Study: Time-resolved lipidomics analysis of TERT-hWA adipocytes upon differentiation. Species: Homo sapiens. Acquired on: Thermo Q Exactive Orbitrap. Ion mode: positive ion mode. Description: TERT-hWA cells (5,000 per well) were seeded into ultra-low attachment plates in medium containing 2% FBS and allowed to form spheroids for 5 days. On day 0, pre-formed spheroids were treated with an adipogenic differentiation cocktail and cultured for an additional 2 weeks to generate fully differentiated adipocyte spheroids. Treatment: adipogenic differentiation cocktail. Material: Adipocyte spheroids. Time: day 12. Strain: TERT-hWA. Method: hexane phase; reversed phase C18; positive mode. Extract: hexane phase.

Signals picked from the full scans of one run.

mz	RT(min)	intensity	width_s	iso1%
447.3058	7.39	5.6e4	32	-
404.4099	7.39	5.2e4	11	-
672.7784	7.39	4.8e4	275	-
359.3520	7.39	3.9e4	21	-
292.8637	7.39	3.7e4	283	-
414.8687	7.39	3.0e4	67	-
406.7851	7.39	2.7e4	32	-
571.3788	7.43	3.4e5	13	41
515.3164	7.43	3.2e5	11	38
593.3609	7.43	2.0e5	8	-
420.2901	7.43	1.2e5	11	-
492.3760	7.43	1.1e5	40	-
469.3645	7.43	9.9e4	37	-
603.4243	7.43	4.8e4	35	-
312.2301	7.43	3.8e4	232	-
492.8853	7.43	3.4e4	114	-
307.8571	7.43	3.3e4	141	-
640.8321	7.43	3.0e4	37	-
484.8018	7.43	2.8e4	108	-
525.3005	7.48	2.7e5	11	54
513.4196	7.48	4.1e4	202	-
459.3477	7.48	4.0e4	24	-
421.3099	7.52	1.5e5	11	-
615.4880	7.52	3.4e4	173	-
742.7620	7.52	2.6e4	13	-
472.4375	7.57	2.9e5	16	30
444.4056	7.57	2.4e5	19	19
427.3795	7.57	1.3e5	24	-
724.5073	7.57	7.7e4	16	-
344.1048	7.57	5.1e4	288	-
696.4753	7.57	5.1e4	11	-
258.2068	7.57	3.8e4	286	-
283.2263	7.57	3.1e4	13	-
699.7973	7.57	3.1e4	24	-
452.3373	7.57	3.0e4	48	-
493.3708	7.61	6.8e4	35	-
494.8305	7.61	5.4e4	283	-
308.2072	7.61	4.0e4	280	-
295.2121	7.61	3.9e4	219	-
304.3003	7.61	3.7e4	184	-
334.2227	7.61	3.5e4	253	-
304.2122	7.61	3.0e4	29	-
280.2485	7.61	2.5e4	40	-
929.6849	7.65	3.5e5	13	68
307.1906	7.65	2.5e5	11	-
358.2509	7.65	2.5e5	296	-
649.4022	7.65	2.4e5	11	47
340.3576	7.65	1.1e5	16	-
893.6855	7.65	7.4e4	13	-
263.0818	7.65	4.3e4	131	-
442.3902	7.65	3.9e4	32	-
429.8440	7.65	3.9e4	229	-
752.7916	7.65	3.9e4	232	-
450.3226	7.65	3.9e4	240	-
426.3136	7.70	1.4e5	11	-
562.4840	7.70	7.1e4	35	45
370.1294	7.70	4.5e4	197	-
524.3722	7.70	4.2e4	13	-
294.1918	7.70	3.6e4	278	-
460.7838	7.70	3.1e4	65	-
316.2487	7.70	3.1e4	95	-
317.3054	7.70	2.9e4	27	-
360.8511	7.74	3.3e4	168	-
702.5374	7.74	3.2e4	27	-
463.3194	7.79	1.2e5	38	31
943.7001	7.79	5.0e4	19	-
605.4403	7.79	4.0e4	24	-
873.6228	7.79	3.6e4	24	-
294.2643	7.79	2.8e4	141	-
496.3801	7.83	6.1e4	11	-
448.4366	7.83	5.3e4	27	-
358.3321	7.83	2.8e4	130	-
283.9733	7.83	2.8e4	19	-
281.2111	7.83	2.5e4	19	-
432.3007	7.88	2.6e5	11	31
448.2746	7.88	6.9e4	11	-
381.3413	7.88	2.8e4	27	-
513.3012	7.92	1.4e5	13	-
461.3071	7.92	1.1e5	13	36
558.3589	7.92	9.4e4	11	-
318.2281	7.92	3.4e4	82	-
377.3270	7.97	3.0e4	14	-
406.7852	7.97	2.8e4	49	-
352.1032	7.97	2.6e4	27	-
283.2263	7.97	2.6e4	24	-
648.1947	8.01	6.8e4	19	56
492.3869	8.01	5.5e4	11	-
850.2527	8.06	2.6e5	11	76
677.4339	8.06	1.3e5	11	-
592.5521	8.06	4.9e4	14	-
262.2534	8.06	2.3e4	16	-
521.3825	8.10	4.1e5	16	31
694.4609	8.10	3.9e5	11	44
544.4584	8.10	3.7e5	16	35
722.4921	8.10	2.4e5	11	54
537.3566	8.10	1.4e5	16	32
256.8507	8.10	3.2e4	46	-
375.0670	8.10	2.8e4	41	-
393.3396	8.15	1.4e5	22	-
686.1834	8.15	1.2e5	16	66
497.2589	8.15	3.2e4	149	-
288.2537	8.15	2.7e4	41	-
252.9976	8.15	2.4e4	22	-
490.3935	8.19	2.5e5	19	27
467.3176	8.19	2.3e5	16	26
654.2482	8.19	7.8e4	19	66
445.3352	8.19	5.5e4	14	-
483.2919	8.19	4.6e4	14	-
304.2125	8.19	2.5e4	44	-
266.1392	8.19	2.5e4	19	-
777.8138	8.19	2.3e4	16	-
404.3012	8.19	2.3e4	40	-
497.3613	8.24	2.2e5	33	35
475.3793	8.24	2.1e5	35	43
371.1017	8.24	2.5e4	25	-
288.9558	8.24	2.4e4	35	-
432.2815	8.24	2.3e4	11	-
513.3371	8.28	4.9e4	33	-
324.2019	8.28	2.4e4	30	-
328.2486	8.28	2.2e4	22	-
513.3014	8.33	1.3e5	11	37
585.3579	8.33	6.5e4	19	-
820.7792	8.33	2.9e4	79	-
283.1905	8.33	2.7e4	57	-
283.1757	8.33	2.6e4	49	-
280.0972	8.33	2.5e4	49	-
547.3796	8.37	2.5e5	11	-
592.4371	8.37	1.5e5	11	-
558.3593	8.37	8.9e4	11	-
332.3316	8.37	5.1e4	186	-
337.2353	8.37	2.4e4	25	-
569.3640	8.42	2.1e5	14	38
569.3858	8.42	1.8e5	16	37
564.4303	8.42	1.1e5	16	-
724.5078	8.42	1.1e5	19	48
486.4165	8.42	7.9e4	11	-
592.4616	8.42	7.6e4	16	-
679.4500	8.42	6.3e4	16	-
696.4765	8.42	4.5e4	14	-
259.2058	8.42	3.3e4	176	-
701.4322	8.42	3.2e4	11	-
305.2528	8.42	2.8e4	68	-
381.3417	8.42	2.4e4	30	-
365.3461	8.42	2.4e4	54	-
399.1785	8.47	3.2e4	144	-
362.2171	8.47	2.3e4	30	-
346.0100	8.47	2.1e4	19	-
461.3064	8.51	6.3e4	11	-
548.5261	8.51	5.4e4	19	-
400.2337	8.56	2.7e4	19	-
259.1234	8.56	2.7e4	98	-
699.7973	8.56	2.3e4	30	-
288.2538	8.56	2.2e4	19	-
394.4050	8.60	1.1e5	8	-
431.2388	8.60	2.2e4	25	-
565.8196	8.60	2.2e4	30	-
1194.8210	8.65	2.4e5	11	91
608.4688	8.65	1.9e5	11	45
506.4008	8.65	1.4e5	11	-
404.4106	8.65	4.3e4	27	-
596.7594	8.65	2.4e4	38	-
468.8909	8.65	2.3e4	25	-
458.4210	8.65	2.3e4	19	-
489.3950	8.70	5.0e4	35	-
526.5325	8.70	2.9e4	16	-
319.2849	8.70	2.3e4	25	-
266.1393	8.70	2.1e4	30	-
481.4738	8.74	5.2e4	25	-
256.8509	8.74	3.1e4	117	-
252.9977	8.74	2.8e4	35	-
366.2644	8.74	2.6e4	35	-
383.3316	8.79	6.8e4	19	-
511.3774	8.79	5.4e4	33	-
541.4512	8.79	2.7e4	79	-
422.3426	8.83	2.4e5	11	33
497.8315	8.83	2.7e4	106	-
480.1588	8.83	2.3e4	25	-
409.2722	8.88	3.4e4	152	-
519.3617	8.88	2.5e4	22	-
406.7853	8.88	2.1e4	22	-
499.2901	8.92	4.5e4	14	-
436.8577	8.97	2.3e4	27	-
352.1031	9.01	2.8e4	103	-
260.1942	9.01	2.8e4	112	-
528.7719	9.01	2.3e4	11	-
924.2715	9.06	1.7e5	14	-
925.2725	9.06	1.6e5	11	90
299.1470	9.06	3.7e4	181	-
284.2225	9.06	2.6e4	101	-
652.4502	9.10	3.0e5	14	46
624.4188	9.10	1.5e5	14	-
607.3921	9.10	1.4e5	11	-
629.3731	9.10	9.6e4	14	-
708.5132	9.10	4.8e4	16	-
391.1079	9.10	2.6e4	77	-
489.8768	9.10	2.3e4	41	-
504.4997	9.15	6.2e4	19	-
368.2650	9.15	2.7e4	41	-
586.4262	9.20	1.8e5	11	38
631.4970	9.20	1.6e5	14	-
